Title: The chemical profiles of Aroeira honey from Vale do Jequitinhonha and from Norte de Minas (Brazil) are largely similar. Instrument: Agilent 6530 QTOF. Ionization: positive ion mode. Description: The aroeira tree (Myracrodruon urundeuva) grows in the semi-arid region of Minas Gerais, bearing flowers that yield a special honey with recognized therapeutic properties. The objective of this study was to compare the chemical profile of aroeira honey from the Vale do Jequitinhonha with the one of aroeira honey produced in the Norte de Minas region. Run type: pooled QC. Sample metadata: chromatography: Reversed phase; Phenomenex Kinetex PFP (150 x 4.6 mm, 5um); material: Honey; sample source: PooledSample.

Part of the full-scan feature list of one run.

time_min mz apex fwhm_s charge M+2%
11.79 361.147 1.0e3 12 - -
11.79 108.054 1.0e3 2 - -
11.80 175.022 3.4e3 4 - -
11.80 363.121 3.3e3 5 - -
11.80 232.026 3.2e3 4 - -
11.80 469.152 3.1e3 4 - -
11.80 217.049 2.2e3 6 - -
11.80 221.027 1.9e3 4 - -
11.80 427.099 1.6e3 20 - -
11.80 194.992 1.6e3 2 - -
11.80 355.172 1.6e3 4 - -
11.80 386.106 1.3e3 4 - -
11.80 309.092 1.2e3 7 - -
11.80 310.127 1.2e3 3 - -
11.80 453.178 1.2e3 4 - -
11.80 363.164 1.1e3 3 - -
11.80 291.115 1.1e3 4 - -
11.80 353.088 1.0e3 5 - -
11.81 107.047 3.6e3 6 - -
11.81 237.106 2.5e3 6 - -
11.81 253.102 1.7e3 9 - -
11.81 325.120 1.5e3 6 - -
11.81 313.175 1.3e3 4 - -
11.81 361.217 1.1e3 11 - -
11.82 262.236 3.5e3 4 - -
11.82 153.128 2.8e3 4 - -
11.82 135.114 1.9e3 6 - -
11.82 198.143 1.9e3 4 - -
11.82 348.123 1.9e3 5 - -
11.82 322.121 1.5e3 4 - -
11.82 305.067 1.3e3 3 - -
11.82 281.040 1.2e3 5 - -
11.82 441.173 1.1e3 5 - -
11.83 209.115 4.2e3 5 - -
11.83 191.104 3.6e3 3 - -
11.83 289.099 3.5e3 3 - -
11.83 181.121 2.4e3 4 - -
11.83 133.098 1.6e3 16 - -
11.83 281.045 1.4e3 13 - -
11.83 221.115 1.4e3 7 - -
11.83 111.078 1.3e3 3 - -
11.83 198.147 1.2e3 9 - -
11.83 352.099 1.2e3 5 - -
11.83 270.118 1.1e3 5 - -
11.83 243.112 1.1e3 3 - -
11.83 453.171 1.0e3 6 - -
11.83 283.084 4.5e3 4 - -
11.83 316.116 3.7e3 4 - -
11.83 291.193 3.1e3 9 - -
11.83 111.042 2.8e3 5 - -
11.83 153.125 2.2e3 4 - -
11.83 163.110 2.1e3 5 - -
11.83 149.094 1.3e3 7 - -
11.83 210.121 1.3e3 6 - -
11.83 224.141 1.1e3 10 - -
11.83 299.053 1.0e3 6 - -
11.84 246.204 2.9e3 4 - -
11.84 317.122 1.7e3 8 - -
11.84 111.089 1.5e3 5 - -
11.84 136.020 1.4e3 9 - -
11.84 255.116 1.3e3 16 - -
11.84 154.060 1.2e3 4 - -
11.84 235.089 1.1e3 6 - -
11.85 264.101 3.0e3 5 - -
11.85 315.106 1.9e3 4 - -
11.85 121.100 1.4e3 4 - -
11.85 297.130 1.1e3 11 - -
11.85 263.120 1.1e3 5 - -
11.85 278.171 1.1e3 5 - -
11.86 268.064 2.0e3 5 - -
11.86 308.088 1.7e3 6 - -
11.86 150.126 1.3e3 10 - -
11.86 270.146 1.2e3 5 - -
11.86 233.076 1.1e3 8 - -
11.86 282.109 1.1e3 3 - -
11.86 425.214 1.1e3 14 - -
11.86 353.095 1.1e3 3 - -
11.86 111.084 1.1e3 8 - -
11.86 477.822 1.1e3 24 - -
11.87 428.230 2.9e3 4 2 -
11.87 412.172 2.8e3 5 - -
11.87 275.117 1.9e3 9 - -
11.87 382.145 1.3e3 9 - -
11.87 195.062 1.3e3 5 - -
11.87 582.282 1.2e3 2 - -
11.87 371.155 1.1e3 7 - -
11.88 454.198 1.6e3 3 - -
11.88 353.150 1.4e3 5 - -
11.88 151.073 1.3e3 9 - -
11.88 239.091 1.1e3 6 - -
11.88 148.111 4.5e3 92 - -
11.88 213.145 3.4e3 8 - -
11.88 186.145 1.7e3 8 - -
11.88 121.097 1.6e3 13 - -
11.88 146.059 1.4e3 14 - -
11.88 441.168 1.1e3 4 - -
11.88 421.072 1.1e3 6 - -
11.89 253.138 3.9e3 8 - -
11.89 304.132 3.2e3 5 - -
11.89 118.916 3.1e3 15 - -
11.89 365.109 2.8e3 13 - -
11.89 581.277 2.7e3 4 - -
11.89 352.095 1.5e3 11 - -
11.89 198.122 1.1e3 7 - -
11.90 228.100 1.8e3 4 - -
11.90 405.106 1.7e3 2 - -
11.90 279.061 1.5e3 8 - -
11.90 217.105 1.3e3 10 - -
11.90 126.947 1.1e3 5 - -
11.91 297.238 2.8e3 31 - -
11.91 337.117 2.4e3 6 - -
11.91 223.096 1.5e3 7 - -
11.91 201.014 1.5e3 6 - -
11.91 119.083 1.4e3 10 - -
11.92 161.058 1.7e3 27 - -
11.92 317.121 1.6e3 8 - -
11.92 303.149 1.3e3 4 - -
11.93 441.171 1.7e3 3 - -
11.93 137.096 1.6e3 5 - -
11.93 312.157 1.4e3 9 - -
11.93 144.101 1.2e3 4 - -
11.93 269.130 1.1e3 12 - -
11.93 136.110 1.6e3 10 - -
11.93 441.804 1.4e3 5 - -
11.93 525.257 1.2e3 3 - -
11.93 133.097 1.1e3 9 - -
11.93 165.054 1.1e3 12 - -
11.93 313.170 1.1e3 3 - -
11.93 362.171 1.1e3 5 - -
11.93 133.048 1.1e3 14 - -
11.94 232.131 3.2e3 28 - -
11.94 455.179 2.1e3 7 - -
11.94 207.099 1.6e3 5 - -
11.94 209.080 1.6e3 5 - -
11.94 273.095 1.5e3 10 - -
11.94 396.176 1.5e3 7 - -
11.94 368.066 1.4e3 40 - -
11.94 421.207 1.1e3 8 - -
11.95 249.107 3.0e3 5 - -
11.95 247.128 2.2e3 6 - -
11.95 163.072 2.1e3 4 - -
11.95 245.074 1.5e3 7 - -
11.95 287.126 1.4e3 3 - -
11.95 456.184 1.1e3 7 - -
11.95 299.152 1.1e3 9 - -
11.95 251.122 1.0e3 8 - -
11.96 121.063 3.9e3 5 - -
11.96 121.027 3.2e3 16 - -
11.96 405.244 2.3e3 10 - -
11.96 221.114 2.1e3 3 - -
11.96 361.096 1.5e3 4 - -
11.97 158.152 3.3e3 22 - -
11.97 348.120 2.4e3 40 - -
11.97 349.092 1.8e3 6 - -
11.97 367.103 1.6e3 3 - -
11.97 251.158 1.4e3 6 - -
11.97 181.084 1.3e3 4 - -
11.97 363.114 1.3e3 6 - -
11.97 158.058 1.3e3 7 - -
11.97 127.071 1.1e3 11 - -
11.97 457.187 1.1e3 6 - -
11.98 220.110 3.5e3 3 - -
11.98 257.114 3.0e3 4 - -
11.98 130.064 2.5e3 4 - -
11.98 281.173 1.4e3 12 - -
11.98 104.105 1.1e3 19 - -
11.98 150.090 1.1e3 10 - -
11.98 383.160 1.1e3 4 - -
11.99 176.983 2.5e3 5 - -
11.99 241.085 1.4e3 5 - -
11.99 943.993 1.3e3 8 - -
11.99 303.145 1.2e3 6 - -
11.99 271.110 1.2e3 4 - -
11.99 427.140 1.1e3 6 - -
11.99 321.122 1.1e3 6 - -
11.99 335.103 4.7e3 39 - -
11.99 367.064 4.0e3 45 - -
11.99 313.124 2.9e3 7 1 -
11.99 297.111 2.8e3 3 - -
11.99 450.243 2.6e3 4 2 -
11.99 348.084 1.8e3 29 - -
11.99 273.130 1.5e3 8 - -
11.99 313.175 1.5e3 5 - -
11.99 265.023 1.2e3 9 - -
11.99 417.197 1.2e3 9 - -
11.99 132.101 1.2e3 12 - -
12.00 200.104 1.9e3 5 - -
12.00 449.789 1.6e3 26 - -
12.00 428.158 1.6e3 4 - -
12.00 133.925 1.6e3 15 - -
12.00 159.081 1.5e3 42 - -
12.00 121.099 1.5e3 9 - -
12.00 267.150 1.3e3 6 - -
12.01 232.131 2.6e3 6 - -
12.01 353.240 2.1e3 3 - -
12.02 158.188 1.6e3 4 - -
12.02 112.954 1.5e3 9 - -
12.02 150.123 1.5e3 5 - -
12.02 170.152 1.4e3 4 - -
12.02 441.799 1.2e3 4 - -
